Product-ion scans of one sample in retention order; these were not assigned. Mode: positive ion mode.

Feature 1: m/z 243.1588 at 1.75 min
**intense [30-100%]** 107.0858, 123.0806, 149.0961, 207.1376
**moderate [10-30%]** 101.0599, 105.0703, 109.0650, 109.1015, 111.0807, 119.0858, 121.1011, 125.0960, 133.1010, 137.0963, 141.0907, 143.1064, 144.1017, 147.0799, 147.1169, 151.0751, 153.0910, 161.0963, 161.1321, 165.0909, 167.1069, 179.1068, 189.0909, 189.1270, 207.1025
**faint [0-10%]** 127.0754, 131.0858, 139.0749, 139.9820, 165.1275, 169.0858, 187.0958

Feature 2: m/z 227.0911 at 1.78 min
**intense [30-100%]** 140.0467, 155.0701, 167.0701, 181.0493
**moderate [10-30%]** 123.0441, 123.0805, 151.1117, 209.0809, 227.0892
**faint [0-10%]** 107.0858, 109.0650, 109.1015, 121.1014, 125.0961, 133.1012, 135.0803, 149.0597, 177.0549, 181.0840, 191.1426, 209.1146, 209.1530

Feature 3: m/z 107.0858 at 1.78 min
**intense [30-100%]** 105.0702, 107.0858

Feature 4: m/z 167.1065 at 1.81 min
**intense [30-100%]** 105.0338, 107.0858, 109.0650, 121.1013, 149.0960, 167.1065
**moderate [10-30%]** 105.0701, 121.0650, 123.0805, 125.0963, 131.0855, 139.1115, 143.9752, 149.0600
**faint [0-10%]** 102.9707, 107.0494, 111.0806, 115.9700, 123.0442, 123.1169, 125.0597, 138.9859, 139.0758, 143.9649, 149.0236, 149.1325

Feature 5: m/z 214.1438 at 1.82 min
**intense [30-100%]** 155.1066, 196.1327, 214.1434
**moderate [10-30%]** 109.1015, 154.1227
**faint [0-10%]** 168.1379, 196.0935

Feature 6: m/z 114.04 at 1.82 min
**intense [30-100%]** 114.0374
**faint [0-10%]** 108.9584

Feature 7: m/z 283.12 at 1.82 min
**intense [30-100%]** 265.1408

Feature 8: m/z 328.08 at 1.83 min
**intense [30-100%]** 215.1389, 328.0787
**moderate [10-30%]** 183.1491, 199.0212
**faint [0-10%]** 211.1438

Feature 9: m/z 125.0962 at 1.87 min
**intense [30-100%]** 107.0858, 125.0962
**faint [0-10%]** 105.0700

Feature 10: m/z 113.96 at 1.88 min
**intense [30-100%]** 113.9639
**moderate [10-30%]** 108.9585

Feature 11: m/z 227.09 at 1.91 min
**intense [30-100%]** 167.0702
**moderate [10-30%]** 123.0806, 151.1116
**faint [0-10%]** 107.0858, 109.0651, 109.1014, 121.1012, 125.0962, 127.1118, 133.1013, 135.0802, 149.0598, 149.0960, 173.1324, 177.0550, 191.1430, 209.1152, 209.1537

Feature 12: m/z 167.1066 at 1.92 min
**intense [30-100%]** 105.0338, 107.0858, 109.0650, 121.1013, 149.0960, 167.1065
**moderate [10-30%]** 123.0805, 125.0962, 131.0858, 149.0598
**faint [0-10%]** 102.9707, 105.0701, 107.0494, 111.0806, 115.9703, 121.0650, 123.0445, 125.0599, 138.9860, 139.0753, 139.1121, 143.9748, 149.0230, 149.1324

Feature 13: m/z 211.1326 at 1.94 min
**intense [30-100%]** 109.0651, 125.0598, 133.1012, 153.0909, 193.1222
**moderate [10-30%]** 105.0701, 107.0858, 119.0858, 123.0806, 125.0959, 135.0805, 147.1166, 151.1116, 165.0912, 165.1271, 175.1114, 200.9185
**faint [0-10%]** 109.1012, 111.0806, 113.0599, 116.9666, 121.0649, 121.1013, 123.0442, 127.0755, 137.0964, 140.0466, 141.0908, 147.0806, 149.0599, 151.0755, 157.1009, 169.1223, 175.1481, 179.0685, 193.0856

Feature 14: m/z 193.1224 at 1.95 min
**intense [30-100%]** 105.0702, 107.0857, 119.0856, 133.0648, 133.1012, 135.0804, 147.1166, 161.0598, 175.1117, 193.1220
**moderate [10-30%]** 109.0649, 109.1014, 114.0314, 118.9635, 119.0494, 123.0807, 131.0855, 135.1168, 141.9793, 142.0776, 147.0804, 151.1116, 157.1012, 165.1277, 169.9736, 175.0748
**faint [0-10%]** 107.9598, 123.0439, 123.1171, 129.0700, 137.0958, 151.0754, 160.0887, 165.0904, 175.1484

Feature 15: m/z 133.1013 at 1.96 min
**intense [30-100%]** 105.0702, 133.1012
**moderate [10-30%]** 116.0708
**faint [0-10%]** 131.0858

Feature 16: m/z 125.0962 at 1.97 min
**intense [30-100%]** 107.0859, 125.0962
**faint [0-10%]** 105.0701, 107.0491

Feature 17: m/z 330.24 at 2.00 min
**intense [30-100%]** 171.1490
**moderate [10-30%]** 199.1438, 231.1701
**faint [0-10%]** 185.1647

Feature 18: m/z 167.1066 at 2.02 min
**intense [30-100%]** 105.0338, 107.0858, 109.0651, 121.1013, 125.0962, 149.0960, 167.1065
**moderate [10-30%]** 105.0702, 123.0807, 131.0856, 139.1118
**faint [0-10%]** 121.0651, 123.1169, 125.0596, 149.0600

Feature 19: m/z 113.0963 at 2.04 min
**intense [30-100%]** 113.0599, 113.0963
**moderate [10-30%]** 113.0237

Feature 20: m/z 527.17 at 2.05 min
**intense [30-100%]** 527.1730
**moderate [10-30%]** 162.0370, 329.0838, 465.1731, 467.1518
**faint [0-10%]** 181.0495, 185.0419, 185.0807, 220.0702, 221.0782, 267.0833, 283.1521, 311.0746, 383.1308, 425.1411, 509.1621

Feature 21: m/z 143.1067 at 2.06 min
**intense [30-100%]** 107.0858, 125.0962, 143.1066
**moderate [10-30%]** 101.0965, 120.0237
**faint [0-10%]** 102.0134

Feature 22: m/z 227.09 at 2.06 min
**intense [30-100%]** 167.0702
**moderate [10-30%]** 123.0805, 151.1117
**faint [0-10%]** 107.0858, 109.1015, 116.9663, 121.1014, 125.0962, 127.1118, 133.1012, 149.0596, 173.1324, 177.0549, 191.1430, 209.1157, 209.1535

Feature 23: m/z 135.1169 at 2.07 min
**intense [30-100%]** 107.0858, 135.1168
**moderate [10-30%]** 105.0702
**faint [0-10%]** 107.0494, 109.0651, 119.0857

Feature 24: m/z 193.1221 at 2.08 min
**intense [30-100%]** 105.0702, 107.0859, 114.0313, 119.0857, 133.0648, 133.1012, 147.1167, 157.1011, 161.0596, 175.1116, 193.1220
**moderate [10-30%]** 119.0492, 135.0805, 142.0775, 147.0804
**faint [0-10%]** 109.0650, 121.0648, 121.1013, 123.0805, 129.0700, 131.0855, 135.1171, 141.9790, 144.9951, 147.0441, 151.0755, 151.1113, 160.0884, 165.0906, 165.1269, 169.9740, 175.0755, 175.1476

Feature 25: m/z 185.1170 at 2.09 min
**intense [30-100%]** 107.0858, 121.1013, 139.1117, 149.0961, 167.1066, 185.1162
**moderate [10-30%]** 109.0650, 123.1169, 125.0598, 125.0963, 153.0545
**faint [0-10%]** 105.0703, 123.0806, 131.0854, 154.0621

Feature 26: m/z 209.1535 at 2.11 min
**intense [30-100%]** 107.0858, 109.1015, 119.0857, 121.1013, 123.0805, 125.0962, 131.0855, 133.1012, 139.1116, 151.1116, 153.0909, 167.0701, 173.1324, 191.1430, 209.1536
**moderate [10-30%]** 105.0701, 109.0650, 111.0808, 121.0649, 123.1170, 127.0755, 135.0804, 145.1013, 147.1166, 149.0595, 149.0960, 149.1324, 151.0757, 163.1117, 163.1478, 167.1435, 177.0549, 191.1064
**faint [0-10%]** 135.1168, 181.0857, 191.0696

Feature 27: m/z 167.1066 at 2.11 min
**intense [30-100%]** 105.0338, 107.0858, 109.0650, 121.1013, 125.0961, 149.0960, 167.1065
**moderate [10-30%]** 123.0806, 131.0854
**faint [0-10%]** 105.0702, 125.0597, 139.1117, 149.0599, 149.1326

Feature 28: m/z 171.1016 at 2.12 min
**intense [30-100%]** 107.0858, 125.0961, 143.1066, 153.0910, 171.1006
**moderate [10-30%]** 111.0443, 111.0807, 135.0805, 139.0389, 143.1179, 153.1271
**faint [0-10%]** 101.0239, 109.0649, 109.1015, 117.0699, 135.1165, 143.0635, 143.0853, 150.0621, 151.0695

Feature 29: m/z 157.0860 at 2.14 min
**intense [30-100%]** 111.0807, 139.0752, 157.0845
**moderate [10-30%]** 121.0649, 129.0909, 139.1117
**faint [0-10%]** 103.0545, 121.1012, 142.0773

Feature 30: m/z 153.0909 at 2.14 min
**intense [30-100%]** 107.0858, 111.0807, 125.0962, 135.0804, 153.0909
**moderate [10-30%]** 109.0651, 109.1014, 111.0442, 117.0701, 121.0286, 125.0599, 135.1167
**faint [0-10%]** 107.0497, 111.9685

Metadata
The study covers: Homo sapiens, Felis catus
Instrument: qExactive
This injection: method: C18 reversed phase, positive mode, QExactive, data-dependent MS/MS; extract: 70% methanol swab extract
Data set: Fermentation Festival Samples GNPS
Tags: Fermentation
Accession: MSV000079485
